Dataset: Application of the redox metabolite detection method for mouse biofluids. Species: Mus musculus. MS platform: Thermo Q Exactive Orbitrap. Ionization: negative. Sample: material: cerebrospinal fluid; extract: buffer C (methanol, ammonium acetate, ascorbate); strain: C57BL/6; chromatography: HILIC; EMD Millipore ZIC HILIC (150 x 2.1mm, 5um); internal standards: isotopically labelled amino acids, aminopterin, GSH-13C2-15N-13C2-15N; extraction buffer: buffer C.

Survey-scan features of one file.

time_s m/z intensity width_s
328 288.053 1.9e4 3
328 234.150 1.8e4 8
328 341.114 1.7e4 9
329 89.028 7.6e4 6
329 114.936 3.7e4 39
329 134.047 3.2e4 27
329 123.009 2.0e4 23
329 125.024 1.8e4 26
329 96.970 1.7e4 9
331 138.056 2.0e4 8
331 253.093 1.7e4 13
331 173.118 1.6e4 41
332 193.072 5.5e4 21
332 136.101 1.9e4 15
332 168.013 1.8e4 27
332 268.236 1.8e4 5
332 153.031 1.8e4 6
334 89.029 2.2e4 11
334 130.051 1.9e4 23
334 166.066 1.8e4 15
334 123.045 1.7e4 15
335 318.966 1.6e4 36
335 130.087 1.4e5 24
335 89.021 6.9e4 11
335 134.047 3.6e4 9
335 221.012 3.4e4 6
335 145.087 1.7e4 11
335 267.143 1.6e4 6
337 155.002 7.4e4 5
337 127.004 2.9e4 6
337 115.021 2.0e4 26
338 220.147 2.2e4 13
338 141.056 1.8e4 32
338 192.998 1.8e4 9
340 223.134 3.3e4 5
340 183.139 2.3e4 12
340 166.015 2.1e4 8
340 157.051 2.0e4 15
341 156.030 3.5e4 45
341 204.971 2.6e4 20
341 192.973 1.7e4 11
343 182.989 5.1e4 45
343 199.098 2.5e4 32
343 221.012 2.4e4 3
343 253.031 1.8e4 7
344 191.108 1.9e4 8
344 151.051 1.7e4 12
344 143.035 1.7e4 20
346 89.029 1.9e4 11
346 253.145 1.8e4 10
347 394.965 3.1e4 9
347 89.027 5.4e4 8
347 288.041 4.0e4 6
347 123.902 4.0e4 62
347 134.047 3.6e4 9
347 142.015 2.7e4 9
347 288.053 2.3e4 9
349 123.008 2.0e4 11
349 389.291 1.6e4 5
350 258.945 2.4e4 17
350 212.002 2.1e4 14
350 163.077 1.9e4 6
350 112.999 1.8e4 15
350 297.280 1.8e4 6
352 169.087 4.4e4 89
352 221.182 3.4e4 8
352 92.022 2.2e4 12
352 199.134 1.9e4 15
352 137.941 1.8e4 11
353 127.004 5.1e4 17
353 201.113 1.9e4 8
353 384.098 1.7e4 23
353 212.075 1.6e4 8
355 289.037 1.2e5 3
355 124.988 4.4e4 12
355 213.143 2.1e4 23
355 244.986 2.0e4 13
355 389.292 2.0e4 3
355 178.044 1.8e4 6
355 436.933 1.7e4 8
355 166.066 1.7e4 17
356 200.020 7.4e4 91
358 129.024 3.3e4 12
358 130.993 2.3e4 50
358 217.016 2.0e4 8
358 412.972 1.7e4 14
359 274.978 3.4e4 11
359 134.047 2.7e4 8
359 256.992 2.2e4 5
359 131.071 1.8e4 12
359 292.989 1.8e4 20
361 267.073 1.2e5 21
361 207.051 6.3e4 47
361 233.007 3.9e4 18
361 127.040 2.2e4 24
361 466.946 1.8e4 14
361 113.996 1.7e4 11
362 289.037 7.3e4 5
362 127.004 6.5e4 9
362 151.001 4.7e4 77
362 457.175 4.7e4 27
362 129.024 3.7e4 26
362 531.227 3.3e4 14
362 392.048 3.0e4 31
362 485.205 3.0e4 11
362 288.958 1.7e4 5
362 191.108 1.7e4 9
364 194.991 1.4e5 60
364 72.993 4.9e4 155
364 129.014 4.3e4 12
364 287.004 4.2e4 19
364 373.022 4.1e4 15
364 228.000 4.0e4 18
364 100.004 3.9e4 50
364 256.020 3.9e4 12
364 330.969 3.1e4 17
364 173.018 2.3e4 8
364 213.143 2.1e4 9
364 237.008 2.1e4 23
364 149.995 2.1e4 6
364 342.045 1.8e4 11
364 544.977 1.8e4 14
364 173.118 1.8e4 17
364 309.990 1.7e4 14
364 583.018 1.7e4 23
365 580.979 2.0e4 6
365 216.015 7.6e4 41
365 100.012 4.6e4 35
365 197.155 1.9e4 9
367 354.961 3.2e4 35
367 155.002 1.3e5 42
367 181.012 1.0e5 27
367 325.018 8.1e4 33
367 281.028 5.9e4 26
367 451.011 4.6e4 18
367 193.009 4.6e4 44
367 263.017 2.6e4 3
367 173.001 2.6e4 12
367 409.001 2.4e4 28
367 297.023 2.4e4 4
367 125.024 2.3e4 33
367 218.031 2.1e4 11
367 267.012 2.0e4 21
367 304.989 2.0e4 23
367 123.009 1.8e4 8
367 141.019 1.8e4 21
367 155.022 1.7e4 6
367 347.003 1.7e4 12
368 390.037 7.8e4 15
368 127.004 5.8e4 6
368 113.991 4.0e4 35
368 275.041 3.9e4 33
368 149.034 2.4e4 29
368 86.025 2.2e4 12
368 489.180 1.9e4 14
368 223.077 1.9e4 5
370 71.014 1.4e5 42
370 387.019 1.1e5 31
370 189.004 1.0e5 21
370 191.039 7.7e4 39
370 251.017 6.7e4 27
370 321.047 6.6e4 31
370 386.035 3.3e4 33
370 394.965 3.1e4 7
370 382.063 2.7e4 16
370 264.996 2.4e4 25
370 162.041 2.4e4 14
370 326.997 2.0e4 27
370 195.995 1.7e4 6
370 352.213 1.7e4 9
371 401.058 1.1e5 28
371 308.987 1.1e5 21
371 124.988 7.7e4 20
371 255.012 7.4e4 25
371 517.211 5.5e4 21
371 370.012 4.8e4 4
371 132.982 4.6e4 24
371 129.024 4.3e4 26
371 503.196 3.9e4 23
371 363.038 3.4e4 14
371 154.999 3.3e4 12
371 174.993 2.6e4 20
371 356.056 2.2e4 15
371 178.044 2.0e4 17
371 244.985 1.9e4 8
371 166.051 1.8e4 8
371 458.178 1.8e4 6
371 429.051 1.7e4 5
373 234.985 5.0e4 21
373 122.025 4.9e4 56
373 565.008 4.8e4 21
373 96.009 2.4e4 18
373 201.026 2.3e4 11
373 370.961 2.2e4 9
373 123.008 1.9e4 6
373 469.010 1.9e4 13
373 487.020 1.7e4 15
374 355.052 1.4e5 18
374 211.022 3.9e4 20
374 143.035 1.8e4 9
